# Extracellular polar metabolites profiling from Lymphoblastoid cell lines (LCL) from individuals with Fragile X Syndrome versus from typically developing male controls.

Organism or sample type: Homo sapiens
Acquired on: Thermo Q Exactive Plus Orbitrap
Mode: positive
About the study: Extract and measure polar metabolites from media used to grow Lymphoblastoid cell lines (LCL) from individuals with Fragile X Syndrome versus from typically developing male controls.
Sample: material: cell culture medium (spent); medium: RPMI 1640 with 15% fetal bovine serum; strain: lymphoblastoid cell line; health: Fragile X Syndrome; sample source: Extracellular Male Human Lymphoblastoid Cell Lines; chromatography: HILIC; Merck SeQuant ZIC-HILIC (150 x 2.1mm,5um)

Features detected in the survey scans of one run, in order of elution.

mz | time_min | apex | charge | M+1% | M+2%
261.120 | 6.83 | 8.9e4 | - | - | -
149.060 | 6.83 | 8.7e4 | - | - | -
166.058 | 6.85 | 3.5e5 | - | - | -
98.060 | 6.85 | 3.4e5 | - | - | -
109.076 | 6.85 | 2.8e5 | - | - | -
390.148 | 6.85 | 2.1e5 | - | - | -
142.086 | 6.85 | 1.6e5 | - | - | -
283.132 | 6.85 | 1.6e5 | - | - | -
252.048 | 6.85 | 1.2e5 | - | - | -
183.078 | 6.85 | 1.2e5 | - | - | -
126.091 | 6.87 | 2.2e5 | - | - | -
403.425 | 6.87 | 1.9e5 | - | - | -
327.158 | 6.87 | 1.7e5 | - | - | -
289.048 | 6.87 | 1.5e5 | - | - | -
190.126 | 6.87 | 1.2e5 | - | - | -
302.159 | 6.87 | 8.2e4 | - | - | -
279.093 | 6.87 | 7.6e4 | - | - | -
269.210 | 6.87 | 6.7e4 | - | - | -
79.042 | 6.90 | 3.5e5 | - | - | -
121.065 | 6.90 | 2.2e5 | - | - | -
273.108 | 6.90 | 2.0e5 | - | - | -
445.164 | 6.90 | 1.5e5 | - | - | -
175.119 | 6.90 | 1.2e5 | - | - | -
71.072 | 6.90 | 8.4e4 | - | - | -
95.049 | 6.92 | 2.9e5 | - | - | -
146.154 | 6.92 | 2.2e5 | - | - | -
126.066 | 6.92 | 1.6e5 | - | - | -
171.089 | 6.92 | 1.4e5 | - | - | -
137.082 | 6.92 | 1.2e5 | - | - | -
251.054 | 6.92 | 1.2e5 | - | - | -
210.196 | 6.92 | 8.8e4 | - | - | -
365.104 | 6.92 | 7.8e4 | - | - | -
277.089 | 6.94 | 3.4e5 | - | - | -
126.103 | 6.94 | 3.0e5 | - | - | -
211.105 | 6.94 | 2.4e5 | - | - | -
126.128 | 6.94 | 1.0e5 | - | - | -
228.232 | 6.94 | 6.5e4 | - | - | -
115.050 | 6.97 | 1.9e5 | - | - | -
133.061 | 6.97 | 1.9e5 | - | - | -
124.041 | 6.97 | 1.3e5 | - | - | -
124.047 | 6.97 | 1.1e5 | - | - | -
170.085 | 6.97 | 6.0e4 | - | - | -
272.258 | 6.97 | 5.4e4 | - | - | -
242.158 | 6.99 | 9.7e4 | - | - | -
71.050 | 6.99 | 6.9e4 | - | - | -
519.370 | 7.02 | 7.5e4 | - | - | -
153.041 | 7.02 | 6.4e4 | - | - | -
142.097 | 7.02 | 5.4e4 | - | - | -
279.101 | 7.02 | 4.9e4 | - | - | -
143.081 | 7.04 | 3.5e5 | - | - | -
134.081 | 7.04 | 1.8e5 | - | - | -
141.102 | 7.04 | 6.5e4 | - | - | -
82.014 | 7.04 | 6.4e4 | - | - | -
262.128 | 7.04 | 5.7e4 | - | - | -
138.103 | 7.04 | 5.6e4 | - | - | -
116.962 | 7.04 | 5.3e4 | - | - | -
169.097 | 7.04 | 5.0e4 | - | - | -
339.263 | 7.04 | 4.6e4 | - | - | -
306.191 | 7.04 | 4.0e4 | - | - | -
220.133 | 7.04 | 4.0e4 | - | - | -
128.954 | 7.06 | 3.3e5 | - | - | -
139.988 | 7.06 | 3.0e5 | - | - | -
128.071 | 7.06 | 2.3e5 | - | - | -
125.038 | 7.06 | 1.6e5 | - | - | -
144.927 | 7.06 | 1.1e5 | - | - | -
428.275 | 7.06 | 1.0e5 | - | - | -
233.063 | 7.06 | 1.0e5 | - | - | -
89.108 | 7.06 | 9.6e4 | - | - | -
160.984 | 7.06 | 7.5e4 | - | - | -
127.123 | 7.06 | 7.3e4 | - | - | -
157.994 | 7.06 | 6.9e4 | - | - | -
157.170 | 7.06 | 6.6e4 | - | - | -
165.138 | 7.06 | 6.0e4 | - | - | -
134.071 | 7.06 | 5.0e4 | - | - | -
237.196 | 7.06 | 4.9e4 | - | - | -
164.107 | 7.06 | 4.9e4 | - | - | -
525.472 | 7.06 | 4.1e4 | - | - | -
195.113 | 7.06 | 3.3e4 | - | - | -
160.108 | 7.09 | 1.2e5 | - | - | -
103.087 | 7.09 | 9.0e4 | - | - | -
417.376 | 7.09 | 6.1e4 | - | - | -
267.038 | 7.09 | 5.4e4 | - | - | -
709.513 | 7.09 | 5.2e4 | - | - | -
624.170 | 7.09 | 4.9e4 | - | - | -
81.058 | 7.09 | 4.6e4 | - | - | -
101.116 | 7.09 | 4.4e4 | - | - | -
287.080 | 7.11 | 3.1e5 | - | - | -
181.008 | 7.11 | 1.3e5 | - | - | -
161.092 | 7.11 | 1.1e5 | - | - | -
181.014 | 7.11 | 6.9e4 | - | - | -
165.067 | 7.11 | 4.9e4 | - | - | -
145.097 | 7.11 | 4.7e4 | - | - | -
278.016 | 7.11 | 3.8e4 | - | - | -
124.041 | 7.14 | 1.2e5 | - | - | -
177.051 | 7.14 | 9.0e4 | - | - | -
284.331 | 7.14 | 5.7e4 | - | - | -
485.289 | 7.16 | 8.2e4 | - | - | -
110.097 | 7.16 | 6.3e4 | - | - | -
281.029 | 7.16 | 6.1e4 | - | - | -
136.062 | 7.16 | 5.2e4 | - | - | -
225.098 | 7.16 | 4.2e4 | - | - | -
290.159 | 7.16 | 3.9e4 | - | - | -
241.179 | 7.16 | 3.0e4 | - | - | -
202.082 | 7.18 | 3.9e5 | - | - | -
413.083 | 7.18 | 1.6e5 | - | - | -
144.065 | 7.18 | 1.6e5 | - | - | -
165.051 | 7.18 | 1.5e5 | - | - | -
148.042 | 7.18 | 1.1e5 | - | - | -
162.102 | 7.18 | 1.1e5 | - | - | -
249.108 | 7.18 | 9.3e4 | - | - | -
167.081 | 7.18 | 9.1e4 | - | - | -
162.133 | 7.18 | 8.9e4 | - | - | -
146.092 | 7.18 | 8.3e4 | - | - | -
117.960 | 7.18 | 8.2e4 | - | - | -
193.133 | 7.18 | 7.3e4 | - | - | -
212.212 | 7.18 | 6.7e4 | - | - | -
137.071 | 7.18 | 5.1e4 | - | - | -
88.095 | 7.18 | 5.1e4 | - | - | -
89.060 | 7.18 | 4.4e4 | - | - | -
179.093 | 7.18 | 4.2e4 | - | - | -
184.096 | 7.18 | 3.9e4 | - | - | -
161.096 | 7.18 | 3.8e4 | - | - | -
186.076 | 7.21 | 1.1e5 | - | - | -
103.039 | 7.21 | 9.8e4 | - | - | -
89.071 | 7.21 | 8.2e4 | - | - | -
392.104 | 7.21 | 7.2e4 | - | - | -
170.081 | 7.21 | 6.6e4 | - | - | -
173.165 | 7.21 | 5.4e4 | - | - | -
159.100 | 7.21 | 5.2e4 | - | - | -
136.048 | 7.21 | 5.0e4 | - | - | -
178.035 | 7.21 | 3.9e4 | - | - | -
284.196 | 7.23 | 2.3e5 | 1 | 21 | -
163.109 | 7.23 | 1.9e5 | - | - | -
198.112 | 7.23 | 1.7e5 | - | - | -
392.192 | 7.23 | 1.4e5 | - | - | -
179.126 | 7.23 | 1.0e5 | - | - | -
143.118 | 7.23 | 8.2e4 | - | - | -
176.953 | 7.23 | 6.3e4 | - | - | -
244.118 | 7.23 | 6.2e4 | - | - | -
167.118 | 7.23 | 5.3e4 | - | - | -
183.160 | 7.23 | 5.2e4 | - | - | -
117.110 | 7.23 | 3.9e4 | - | - | -
194.084 | 7.26 | 3.8e5 | - | - | -
161.165 | 7.26 | 3.1e5 | - | - | -
154.086 | 7.26 | 1.8e5 | - | - | -
337.160 | 7.26 | 1.7e5 | - | - | -
267.173 | 7.26 | 1.6e5 | - | - | -
314.084 | 7.26 | 1.4e5 | - | - | -
531.350 | 7.26 | 1.1e5 | - | - | -
261.988 | 7.26 | 8.3e4 | - | - | -
378.248 | 7.26 | 8.3e4 | - | - | -
217.979 | 7.26 | 7.9e4 | - | - | -
222.097 | 7.26 | 7.5e4 | - | - | -
198.087 | 7.26 | 7.3e4 | - | - | -
163.098 | 7.26 | 7.3e4 | - | - | -
175.954 | 7.26 | 6.0e4 | - | - | -
358.233 | 7.26 | 5.6e4 | - | - | -
167.093 | 7.26 | 5.4e4 | - | - | -
123.092 | 7.26 | 5.3e4 | - | - | -
150.091 | 7.26 | 5.2e4 | - | - | -
233.149 | 7.26 | 4.8e4 | - | - | -
185.184 | 7.26 | 4.6e4 | - | - | -
162.105 | 7.28 | 3.3e5 | - | - | -
180.102 | 7.28 | 1.9e5 | - | - | -
97.029 | 7.28 | 1.6e5 | - | - | -
238.071 | 7.28 | 1.5e5 | - | - | -
126.895 | 7.28 | 1.1e5 | - | - | -
197.128 | 7.28 | 9.4e4 | - | - | -
224.112 | 7.28 | 9.0e4 | - | - | -
162.091 | 7.28 | 8.7e4 | - | - | -
155.118 | 7.28 | 7.8e4 | - | - | -
173.092 | 7.28 | 7.4e4 | - | - | -
216.123 | 7.28 | 7.3e4 | - | - | -
162.098 | 7.28 | 6.7e4 | - | - | -
307.026 | 7.28 | 6.5e4 | - | - | -
213.160 | 7.28 | 4.9e4 | - | - | -
211.144 | 7.28 | 4.8e4 | - | - | -
178.949 | 7.28 | 3.8e4 | - | - | -
197.089 | 7.30 | 3.9e5 | - | - | -
180.086 | 7.30 | 3.6e5 | - | - | -
85.029 | 7.30 | 3.1e5 | - | - | -
145.050 | 7.30 | 2.5e5 | - | - | -
127.039 | 7.30 | 2.1e5 | - | - | -
215.983 | 7.30 | 1.6e5 | - | - | -
279.159 | 7.30 | 1.3e5 | - | - | -
390.105 | 7.30 | 1.1e5 | - | - | -
212.084 | 7.30 | 8.1e4 | - | - | -
140.034 | 7.30 | 7.1e4 | - | - | -
168.065 | 7.30 | 6.6e4 | - | - | -
226.071 | 7.30 | 6.1e4 | - | - | -
163.060 | 7.30 | 6.0e4 | - | - | -
219.071 | 7.30 | 5.3e4 | - | - | -
260.058 | 7.30 | 5.2e4 | - | - | -
149.971 | 7.30 | 4.6e4 | - | - | -
147.973 | 7.30 | 4.1e4 | - | - | -
188.035 | 7.33 | 1.7e5 | - | - | -
242.066 | 7.33 | 1.2e5 | - | - | -
226.128 | 7.33 | 1.0e5 | - | - | -
124.897 | 7.33 | 1.0e5 | - | - | -
91.123 | 7.33 | 8.4e4 | - | - | -
385.128 | 7.33 | 7.7e4 | - | - | -
502.315 | 7.33 | 7.5e4 | - | - | -
175.100 | 7.33 | 6.9e4 | - | - | -
210.017 | 7.33 | 6.7e4 | - | - | -
190.118 | 7.33 | 6.3e4 | - | - | -
226.107 | 7.33 | 6.1e4 | - | - | -
169.133 | 7.33 | 5.7e4 | - | - | -
239.016 | 7.33 | 5.7e4 | - | - | -
175.097 | 7.33 | 4.7e4 | - | - | -
165.102 | 7.33 | 4.6e4 | - | - | -
100.040 | 7.33 | 4.1e4 | - | - | -
230.102 | 7.33 | 3.8e4 | - | - | -
218.978 | 7.33 | 3.7e4 | - | - | -
104.024 | 7.33 | 3.5e4 | - | - | -
133.101 | 7.33 | 3.3e4 | - | - | -
685.202 | 7.33 | 2.9e4 | - | - | -
226.082 | 7.35 | 2.5e5 | - | - | -
147.022 | 7.35 | 2.1e5 | - | - | -
386.145 | 7.35 | 1.8e5 | - | - | -
156.102 | 7.35 | 1.5e5 | - | - | -
129.066 | 7.35 | 1.4e5 | - | - | -
74.024 | 7.35 | 9.4e4 | - | - | -
518.151 | 7.35 | 8.7e4 | - | - | -
280.043 | 7.35 | 7.6e4 | - | - | -
385.149 | 7.35 | 5.6e4 | - | - | -
198.080 | 7.35 | 4.1e4 | - | - | -
173.047 | 7.35 | 3.7e4 | - | - | -
313.175 | 7.35 | 3.4e4 | - | - | -
279.118 | 7.38 | 1.2e5 | - | - | -
169.036 | 7.38 | 8.9e4 | - | - | -
146.060 | 7.38 | 6.2e4 | - | - | -
75.027 | 7.38 | 5.8e4 | - | - | -
155.081 | 7.38 | 4.9e4 | - | - | -
384.149 | 7.38 | 4.6e4 | - | - | -
177.160 | 7.40 | 2.2e5 | - | - | -
213.094 | 7.40 | 8.6e4 | - | - | -
330.102 | 7.40 | 6.8e4 | - | - | -
171.090 | 7.40 | 6.0e4 | - | - | -
160.060 | 7.40 | 5.4e4 | - | - | -
193.064 | 7.40 | 5.1e4 | - | - | -
113.060 | 7.40 | 4.3e4 | - | - | -
190.050 | 7.40 | 3.2e4 | - | - | -
416.193 | 7.42 | 2.2e5 | 1 | 17 | -
247.057 | 7.42 | 1.1e5 | - | - | -
212.105 | 7.42 | 9.6e4 | - | - | -
419.138 | 7.42 | 7.8e4 | - | - | -
302.071 | 7.42 | 5.7e4 | - | - | -
415.196 | 7.42 | 5.3e4 | - | - | -
250.092 | 7.42 | 3.1e4 | - | - | -
147.076 | 7.45 | 5.1e4 | - | - | -
89.060 | 7.45 | 5.1e4 | - | - | -
275.069 | 7.45 | 4.7e4 | - | - | -
191.058 | 7.47 | 2.4e5 | - | - | -
127.050 | 7.47 | 1.2e5 | - | - | -
256.092 | 7.47 | 1.2e5 | - | - | -
193.155 | 7.47 | 4.9e4 | - | - | -
133.086 | 7.47 | 3.3e4 | - | - | -
174.131 | 7.47 | 3.1e4 | - | - | -
206.068 | 7.47 | 2.7e4 | - | - | -
342.044 | 7.50 | 1.3e5 | - | - | -
276.144 | 7.50 | 1.1e5 | - | - | -
214.099 | 7.50 | 1.1e5 | - | - | -
194.093 | 7.50 | 3.3e4 | - | - | -
154.980 | 7.50 | 3.0e4 | - | - | -
205.061 | 7.52 | 1.2e5 | - | - | -
442.059 | 7.52 | 1.1e5 | - | - | -
159.157 | 7.52 | 5.7e4 | - | - | -
194.010 | 7.52 | 4.9e4 | - | - | -
159.051 | 7.52 | 4.8e4 | - | - | -
269.211 | 7.52 | 4.2e4 | - | - | -
96.069 | 7.52 | 3.3e4 | - | - | -
711.069 | 7.54 | 3.2e5 | - | - | -
336.053 | 7.54 | 2.0e5 | - | - | -
177.043 | 7.54 | 1.8e5 | - | - | -
717.060 | 7.54 | 1.7e5 | - | - | -
709.072 | 7.54 | 1.5e5 | - | - | -
503.050 | 7.54 | 1.2e5 | - | - | -
287.060 | 7.54 | 9.1e4 | - | - | -
165.076 | 7.54 | 8.9e4 | - | - | -
719.057 | 7.54 | 7.3e4 | - | - | -
196.007 | 7.54 | 4.9e4 | - | - | -
707.074 | 7.54 | 4.9e4 | - | - | -
605.062 | 7.54 | 3.9e4 | - | - | -
713.066 | 7.57 | 3.5e5 | - | - | -
338.050 | 7.57 | 3.5e5 | - | - | -
446.053 | 7.57 | 3.2e5 | - | - | -
444.056 | 7.57 | 3.0e5 | - | - | -
340.047 | 7.57 | 2.9e5 | - | - | -
715.063 | 7.57 | 2.9e5 | - | - | -
499.056 | 7.57 | 2.6e5 | - | - | -
183.086 | 7.57 | 2.4e5 | - | - | -
501.053 | 7.57 | 2.1e5 | - | - | -
448.050 | 7.57 | 2.1e5 | - | - | -
262.128 | 7.57 | 2.0e5 | - | - | -
129.055 | 7.57 | 2.0e5 | - | - | -
179.040 | 7.57 | 1.9e5 | - | - | -
497.059 | 7.57 | 1.9e5 | - | - | -
285.046 | 7.57 | 1.6e5 | - | - | -
391.053 | 7.57 | 1.3e5 | - | - | -
393.050 | 7.57 | 1.2e5 | - | - | -
111.044 | 7.57 | 1.1e5 | - | - | -
287.044 | 7.57 | 1.1e5 | - | - | -
282.118 | 7.57 | 9.9e4 | - | - | -
83.050 | 7.57 | 9.6e4 | - | - | -
283.049 | 7.57 | 9.0e4 | - | - | -
147.065 | 7.57 | 8.8e4 | - | - | -
450.047 | 7.57 | 8.6e4 | - | - | -
304.086 | 7.57 | 6.9e4 | - | - | -
395.047 | 7.57 | 5.7e4 | - | - | -
389.056 | 7.57 | 5.5e4 | - | - | -
190.082 | 7.57 | 4.3e4 | - | - | -
251.038 | 7.57 | 3.8e4 | - | - | -
81.034 | 7.57 | 3.7e4 | - | - | -
505.047 | 7.57 | 3.6e4 | - | - | -
289.041 | 7.57 | 3.6e4 | - | - | -
410.094 | 7.57 | 3.2e4 | - | - | -
264.107 | 7.59 | 9.3e4 | - | - | -
212.087 | 7.59 | 9.3e4 | - | - | -
87.044 | 7.59 | 8.6e4 | - | - | -
373.151 | 7.59 | 7.2e4 | - | - | -
74.099 | 7.59 | 6.3e4 | - | - | -
99.044 | 7.59 | 4.3e4 | - | - | -
152.983 | 7.59 | 3.9e4 | - | - | -
104.037 | 7.59 | 3.2e4 | - | - | -
163.123 | 7.59 | 3.0e4 | - | - | -
418.208 | 7.62 | 1.5e5 | - | - | -
143.004 | 7.62 | 4.6e4 | - | - | -
417.212 | 7.62 | 4.3e4 | - | - | -
113.046 | 7.62 | 3.8e4 | - | - | -
474.312 | 7.62 | 3.6e4 | - | - | -
132.056 | 7.62 | 2.7e4 | - | - | -
286.139 | 7.64 | 1.4e5 | - | - | -
264.053 | 7.64 | 1.0e5 | - | - | -
192.086 | 7.64 | 4.3e4 | - | - | -
758.219 | 7.64 | 4.0e4 | - | - | -
150.128 | 7.64 | 3.3e4 | - | - | -
156.984 | 7.64 | 3.3e4 | - | - | -
192.957 | 7.64 | 2.9e4 | - | - | -
220.118 | 7.64 | 2.8e4 | - | - | -
332.117 | 7.66 | 1.3e5 | - | - | -
241.032 | 7.66 | 8.9e4 | - | - | -
331.121 | 7.66 | 4.1e4 | - | - | -
137.046 | 7.66 | 3.1e4 | - | - | -
146.129 | 7.69 | 2.5e5 | - | - | -
337.160 | 7.69 | 1.8e5 | - | - | -
80.948 | 7.69 | 1.6e5 | - | - | -
241.129 | 7.69 | 1.6e5 | - | - | -
283.140 | 7.69 | 1.3e5 | - | - | -
182.033 | 7.69 | 1.2e5 | - | - | -
248.113 | 7.69 | 9.7e4 | - | - | -
141.006 | 7.69 | 8.8e4 | - | - | -
265.103 | 7.69 | 7.6e4 | - | - | -
133.061 | 7.69 | 6.6e4 | - | - | -
82.945 | 7.69 | 6.1e4 | - | - | -
243.029 | 7.69 | 5.2e4 | - | - | -
184.030 | 7.69 | 5.1e4 | - | - | -
698.328 | 7.69 | 5.0e4 | - | - | -
346.124 | 7.69 | 4.9e4 | - | - | -
88.079 | 7.69 | 4.1e4 | - | - | -
416.193 | 7.71 | 1.6e5 | - | - | -
142.074 | 7.71 | 8.7e4 | - | - | -
216.981 | 7.71 | 8.5e4 | - | - | -
244.118 | 7.71 | 8.0e4 | - | - | -
314.084 | 7.71 | 6.2e4 | - | - | -
309.041 | 7.71 | 6.0e4 | - | - | -
188.103 | 7.71 | 5.8e4 | - | - | -
104.024 | 7.71 | 5.0e4 | - | - | -
220.133 | 7.71 | 4.2e4 | - | - | -
195.113 | 7.71 | 3.7e4 | - | - | -
284.196 | 7.74 | 2.5e5 | - | - | -
267.173 | 7.74 | 1.6e5 | - | - | -
519.370 | 7.74 | 5.4e4 | - | - | -
94.045 | 7.74 | 4.9e4 | - | - | -
414.177 | 7.74 | 4.9e4 | - | - | -
165.102 | 7.74 | 4.3e4 | - | - | -
130.098 | 7.76 | 6.6e4 | - | - | -
113.112 | 7.76 | 4.5e4 | - | - | -
211.962 | 7.76 | 4.0e4 | - | - | -
310.113 | 7.78 | 4.0e5 | 1 | 15 | -
115.964 | 7.78 | 1.9e5 | - | - | -
950.931 | 7.78 | 1.8e5 | - | - | -
393.117 | 7.78 | 1.6e5 | - | - | -
141.051 | 7.78 | 6.7e4 | - | - | -
191.103 | 7.78 | 6.2e4 | - | - | -
288.119 | 7.78 | 5.4e4 | - | - | -
201.087 | 7.78 | 4.2e4 | - | - | -
292.102 | 7.81 | 3.0e5 | - | - | -
233.063 | 7.81 | 2.9e5 | - | - | -
187.108 | 7.81 | 2.0e5 | 1 | 23 | -
128.954 | 7.81 | 1.9e5 | - | - | -
951.154 | 7.81 | 1.8e5 | - | - | -
303.118 | 7.81 | 1.3e5 | - | - | -
403.425 | 7.81 | 1.2e5 | - | - | -
354.076 | 7.81 | 9.4e4 | - | - | -
428.275 | 7.81 | 9.3e4 | - | - | -
248.137 | 7.81 | 8.1e4 | - | - | -
134.118 | 7.81 | 7.6e4 | - | - | -
355.171 | 7.81 | 6.6e4 | - | - | -
286.089 | 7.81 | 6.4e4 | - | - | -
101.116 | 7.81 | 5.8e4 | - | - | -
